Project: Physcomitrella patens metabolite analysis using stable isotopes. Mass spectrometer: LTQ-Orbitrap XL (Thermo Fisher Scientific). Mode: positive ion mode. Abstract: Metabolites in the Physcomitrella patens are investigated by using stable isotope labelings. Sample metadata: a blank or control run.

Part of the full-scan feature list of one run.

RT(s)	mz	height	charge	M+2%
572	149.956	5.5e4	-	-
572	110.522	2.2e4	-	-
572	158.965	2.1e4	-	-
572	232.988	7.2e3	-	-
572	278.045	5.0e3	-	-
572	142.966	4.6e3	-	-
574	185.985	1.3e4	-	-
574	199.997	7.3e3	-	-
574	579.000	6.9e3	-	-
574	236.184	5.4e3	-	-
574	1101.696	4.7e3	-	-
576	282.910	6.1e3	-	-
576	217.040	5.9e3	-	-
576	187.953	4.8e3	-	-
579	245.993	3.0e4	-	-
579	110.522	1.7e4	-	-
579	186.981	8.8e3	-	-
579	232.996	5.9e3	-	-
579	354.319	5.7e3	-	-
579	578.712	4.8e3	-	-
579	611.168	4.7e3	-	-
581	186.953	2.7e4	-	-
581	158.968	9.2e3	-	-
581	271.973	6.5e3	-	-
581	227.988	6.0e3	-	-
583	111.522	5.7e3	-	-
585	186.965	1.1e4	-	-
585	158.969	1.1e4	-	-
585	176.930	6.4e3	-	-
585	232.964	4.9e3	-	-
585	206.006	4.8e3	-	-
585	271.014	4.6e3	-	-
587	158.958	2.2e4	-	-
587	177.034	8.5e3	-	-
587	138.507	6.8e3	-	-
587	250.209	5.5e3	-	-
589	186.960	2.6e4	-	-
589	158.954	1.5e4	-	-
589	186.964	1.1e4	-	-
591	232.991	6.6e3	-	-
591	158.491	5.6e3	-	-
591	182.977	5.2e3	-	-
591	536.207	4.9e3	-	-
593	112.018	2.2e4	-	-
593	130.159	5.5e3	-	-
593	143.107	5.2e3	-	-
595	197.804	6.4e3	-	-
595	158.010	5.7e3	-	-
595	225.951	5.1e3	-	-
596	145.924	7.5e3	-	-
596	379.870	7.3e3	-	-
596	176.930	5.9e3	-	-
596	258.983	5.6e3	-	-
598	230.946	2.1e4	-	-
598	199.975	7.9e3	-	-
598	176.923	5.6e3	-	-
598	332.120	5.0e3	-	-
598	208.191	4.7e3	-	-
600	228.986	2.8e4	-	-
600	578.734	6.6e3	-	-
600	578.765	6.5e3	-	-
600	135.479	6.1e3	-	-
600	578.630	5.5e3	-	-
600	183.982	5.3e3	-	-
602	397.191	1.1e4	-	-
602	348.070	8.4e3	-	-
602	177.034	8.2e3	-	-
602	197.806	8.1e3	-	-
602	188.625	7.0e3	-	-
602	578.753	6.8e3	-	-
602	324.217	6.7e3	-	-
602	325.933	5.1e3	-	-
602	578.857	5.0e3	-	-
604	176.921	5.6e3	-	-
606	158.958	1.8e4	-	-
606	158.966	1.7e4	-	-
607	169.086	7.4e3	-	-
607	364.324	4.8e3	-	-
607	263.865	4.7e3	-	-
609	321.894	6.0e4	-	-
609	264.004	3.2e4	-	-
609	179.062	8.3e3	-	-
609	578.799	7.8e3	-	-
609	305.895	6.1e3	-	-
609	248.995	5.6e3	-	-
609	143.997	5.3e3	-	-
609	201.999	5.0e3	-	-
609	197.808	5.0e3	-	-
611	186.948	1.4e4	-	-
613	145.930	2.7e4	-	-
613	245.034	8.6e3	-	-
613	188.955	5.3e3	-	-
617	158.959	2.7e4	-	-
617	158.005	2.3e4	-	-
617	182.982	1.1e4	-	-
617	186.949	9.9e3	-	-
617	190.995	9.4e3	-	-
617	234.984	7.6e3	-	-
617	227.978	7.0e3	-	-
617	132.005	5.7e3	-	-
617	296.038	5.6e3	-	-
617	578.789	5.4e3	-	-
617	227.989	5.1e3	-	-
617	201.013	4.8e3	-	-
619	110.522	1.4e4	-	-
619	578.552	4.7e3	-	-
623	1101.696	7.0e3	-	-
623	285.066	6.8e3	-	-
623	193.989	5.0e3	-	-
625	228.986	2.2e4	-	-
625	179.070	1.4e4	-	-
625	199.991	1.4e4	-	-
625	116.971	4.7e3	-	-
627	225.988	2.4e4	-	-
628	176.930	6.1e3	-	-
628	320.954	5.5e3	-	-
630	232.986	1.7e4	-	-
630	578.599	7.9e3	-	-
630	157.996	4.8e3	-	-
630	111.968	4.7e3	-	-
632	158.958	2.5e4	-	-
632	199.983	9.1e3	-	-
632	227.979	6.7e3	-	-
632	304.885	5.7e3	-	-
634	186.953	3.9e4	-	-
634	232.976	2.9e4	-	-
634	182.982	1.2e4	-	-
634	578.683	5.4e3	-	-
634	578.567	5.0e3	-	-
636	199.169	6.3e3	-	-
636	202.971	6.1e3	-	-
636	251.991	5.3e3	-	-
638	445.120	8.0e3	-	-
638	227.201	6.0e3	-	-
638	199.996	5.8e3	-	-
638	114.971	4.9e3	-	-
640	305.894	5.0e3	-	-
642	158.958	1.6e4	-	-
642	176.922	5.2e3	-	-
644	111.020	6.4e4	-	-
644	135.945	1.5e4	-	-
644	186.981	9.4e3	-	-
644	282.911	5.1e3	-	-
644	219.031	5.0e3	-	-
646	134.987	1.1e4	-	-
646	232.971	1.0e4	-	-
646	232.989	8.5e3	-	-
648	112.018	2.1e4	-	-
648	247.014	4.7e3	-	-
650	121.086	7.8e3	-	-
650	578.940	6.7e3	-	-
652	142.962	1.0e4	-	-
652	578.898	5.2e3	-	-
652	232.997	5.1e3	-	-
656	186.952	1.8e4	-	-
656	227.978	4.9e3	-	-
658	176.930	6.9e3	-	-
659	217.957	2.2e4	-	-
659	153.127	1.1e4	-	-
659	197.796	7.6e3	-	-
659	578.724	7.5e3	-	-
661	255.232	1.2e4	-	-
661	176.922	6.7e3	-	-
661	182.982	6.5e3	-	-
663	228.986	1.7e4	-	-
663	112.018	1.7e4	-	-
663	234.984	8.7e3	-	-
663	284.267	7.7e3	-	-
663	578.920	5.3e3	-	-
665	163.940	1.7e4	-	-
665	110.522	1.0e4	-	-
665	578.889	5.4e3	-	-
667	152.477	5.5e3	-	-
671	172.170	9.0e3	-	-
673	1101.696	7.1e3	-	-
673	1118.723	6.4e3	1	-
673	205.143	5.8e3	-	-
677	110.522	1.2e4	-	-
677	186.981	8.4e3	-	-
677	328.321	5.8e3	-	-
677	171.102	5.7e3	-	-
679	232.975	2.0e4	-	-
679	232.986	1.8e4	-	-
679	158.959	1.3e4	-	-
679	158.000	1.3e4	-	-
679	186.964	7.8e3	-	-
679	186.966	7.3e3	-	-
683	578.760	5.1e3	-	-
687	228.986	1.9e4	-	-
689	232.984	3.5e4	-	-
689	232.976	2.3e4	-	-
689	181.011	1.2e4	-	-
689	227.987	5.9e3	-	-
691	181.988	8.5e3	-	-
691	176.922	7.5e3	-	-
691	277.009	5.7e3	-	-
691	188.632	5.3e3	-	-
693	110.522	1.2e4	-	-
693	155.107	6.6e3	-	-
693	157.998	6.4e3	-	-
693	187.964	5.1e3	-	-
697	197.790	5.9e3	-	-
699	112.018	1.6e4	-	-
699	232.974	1.6e4	-	-
701	186.961	1.1e4	-	-
701	232.969	1.1e4	-	-
701	158.956	8.4e3	-	-
701	176.930	7.1e3	-	-
703	228.986	1.5e4	-	-
703	232.990	9.8e3	-	-
708	177.033	5.2e3	-	-
710	112.018	9.4e3	-	-
712	332.886	5.9e3	-	-
714	436.342	4.3e4	1	-
714	264.004	3.4e4	-	-
714	321.894	3.2e4	-	-
714	214.107	2.8e4	-	-
714	208.980	1.9e4	-	-
714	310.028	1.8e4	-	-
714	287.889	1.8e4	-	-
714	282.999	1.4e4	-	-
714	416.373	1.2e4	-	-
714	161.050	1.1e4	-	-
714	300.290	1.0e4	-	-
714	185.023	8.3e3	-	-
714	292.017	8.2e3	-	-
714	251.994	8.0e3	-	-
714	305.895	5.7e3	-	-
714	508.188	5.7e3	-	-
716	1101.696	1.3e4	-	-
716	110.522	8.9e3	-	-
716	181.988	6.8e3	-	-
718	186.960	9.8e3	-	-
720	232.991	9.1e3	-	-
720	277.009	6.8e3	-	-
720	158.965	6.0e3	-	-
720	233.005	4.6e3	-	-
722	112.018	2.0e4	-	-
722	111.522	7.2e3	-	-
722	171.138	6.3e3	-	-
724	209.964	4.4e4	-	-
724	232.984	3.2e4	-	-
724	186.960	2.0e4	-	-
724	182.988	9.0e3	-	-
724	141.961	6.7e3	-	-
726	232.975	2.4e4	-	-
726	235.980	4.8e3	-	-
728	217.957	3.4e4	-	-
728	171.993	7.3e3	-	-
728	129.127	6.3e3	-	-
728	197.782	5.9e3	-	-
730	184.986	6.5e4	-	-
730	112.018	3.5e4	-	-
730	149.956	2.8e4	-	-
730	258.886	2.7e4	-	-
730	327.927	2.5e4	-	-
730	186.981	1.8e4	-	-
730	228.986	1.5e4	-	-
730	306.892	1.4e4	-	-
730	234.984	1.3e4	-	-
730	154.967	1.1e4	-	-
730	282.910	8.5e3	-	-
730	181.988	8.5e3	-	-
730	140.962	7.2e3	-	-
730	176.930	7.2e3	-	-
730	578.727	6.2e3	-	-
730	190.979	4.6e3	-	-
732	110.522	1.3e4	-	-
732	177.034	5.4e3	-	-
737	269.247	5.4e3	-	-
739	556.182	5.1e3	-	-
741	232.961	6.4e3	-	-
743	279.159	3.0e4	-	-
743	332.120	6.9e3	-	-
747	232.976	4.3e4	-	-
747	182.982	1.2e4	-	-
747	158.001	1.2e4	-	-
747	176.923	9.5e3	-	-
747	205.086	4.7e3	-	-
750	282.999	1.0e4	-	-
754	158.963	1.6e4	-	-
754	182.988	1.3e4	-	-
756	110.522	1.3e4	-	-
756	186.953	9.7e3	-	-
756	137.132	7.3e3	-	-
756	383.908	6.1e3	-	-
756	378.910	4.8e3	-	-
758	234.984	1.1e4	-	-
758	171.993	7.0e3	-	-
761	112.018	1.8e4	-	-
761	582.231	5.3e3	-	-
763	283.263	3.7e4	-	-
763	232.996	5.8e3	-	-
765	176.930	8.6e3	-	-
765	155.143	7.7e3	-	-
765	229.032	4.8e3	-	-
767	237.959	9.5e3	-	-
767	231.988	5.6e3	-	-
767	186.981	5.3e3	-	-
771	194.941	1.1e4	-	-
771	310.053	1.1e4	-	-
771	228.986	9.9e3	-	-
771	258.983	7.2e3	-	-
771	241.216	4.9e3	-	-
774	232.976	2.5e4	-	-
774	219.949	2.1e4	-	-
774	110.522	1.2e4	-	-
774	186.953	9.9e3	-	-
774	154.159	7.9e3	-	-
774	181.988	7.8e3	-	-
774	209.006	7.4e3	-	-
774	232.963	7.1e3	-	-
774	578.540	5.4e3	-	-
774	236.184	4.9e3	-	-
774	578.486	4.8e3	-	-
776	236.975	2.1e4	-	-
776	186.961	6.6e3	-	-
778	113.132	1.1e4	-	-
778	186.951	7.6e3	-	-
778	578.620	5.2e3	-	-
778	356.077	5.0e3	-	-
778	105.016	4.9e3	-	-
778	263.980	4.9e3	-	-
780	237.977	4.5e4	-	-
780	265.972	4.4e4	-	-
780	112.018	4.1e4	-	-
780	274.007	3.2e4	-	-
780	280.004	2.0e4	-	-
780	100.510	1.5e4	-	-
780	186.981	1.4e4	-	-
780	297.015	1.4e4	-	-
780	277.009	1.2e4	-	-
780	170.469	1.1e4	-	-
780	258.886	1.1e4	-	-
780	176.930	1.0e4	-	-
780	283.983	1.0e4	-	-
780	306.892	9.2e3	-	-
780	255.988	8.2e3	-	-
780	456.919	7.5e3	-	-
780	111.522	7.3e3	-	-
780	189.958	7.1e3	-	-
780	171.993	6.0e3	-	-
780	382.900	5.8e3	-	-
782	149.956	2.8e4	-	-
782	232.985	2.3e4	-	-
782	251.990	6.0e3	-	-
782	238.977	5.1e3	-	-
782	266.972	4.6e3	-	-
785	260.975	5.4e4	-	-
785	251.050	1.9e4	-	-
785	245.045	1.3e4	-	-
785	149.045	1.0e4	-	-
785	228.034	7.5e3	-	-
787	252.048	1.0e4	-	-
787	234.947	6.9e3	-	-
789	232.996	7.7e3	-	-
789	519.193	7.2e3	-	-
789	176.921	6.2e3	-	-
791	196.154	5.3e3	-	-
791	231.984	5.2e3	-	-
791	192.953	5.2e3	-	-
793	258.983	5.8e3	-	-
793	270.058	5.0e3	-	-
796	371.316	3.4e4	-	-
796	337.884	7.1e3	-	-
796	191.948	5.5e3	-	-
798	182.988	7.3e3	-	-
798	445.174	7.2e3	-	-
800	186.981	7.3e3	-	-
803	373.098	9.6e3	-	-
803	181.988	7.3e3	-	-
805	232.985	2.1e4	-	-
805	186.961	6.5e3	-	-
807	190.995	1.5e4	-	-
807	186.981	9.0e3	-	-
807	258.983	7.8e3	-	-
807	410.895	6.1e3	-	-
812	209.024	3.8e4	-	-
812	232.022	2.9e4	1	-
812	237.019	2.5e4	-	-
812	222.037	1.3e4	-	-
812	255.030	1.2e4	-	-
812	176.930	8.4e3	-	-
812	228.986	7.7e3	-	-
812	202.011	6.3e3	-	-
812	182.981	5.8e3	-	-
814	217.957	3.5e4	-	-
814	276.970	3.2e4	-	-
814	281.001	1.6e4	-	-
814	206.022	1.4e4	-	-
814	116.053	9.8e3	-	-
814	443.215	7.7e3	-	-
814	269.061	7.7e3	-	-
814	330.007	6.3e3	-	-
814	327.123	5.1e3	-	-
814	353.023	4.7e3	-	-
816	269.082	4.6e3	-	-
818	110.522	1.6e4	-	-
821	293.038	9.1e3	-	-
821	324.069	6.2e3	-	-
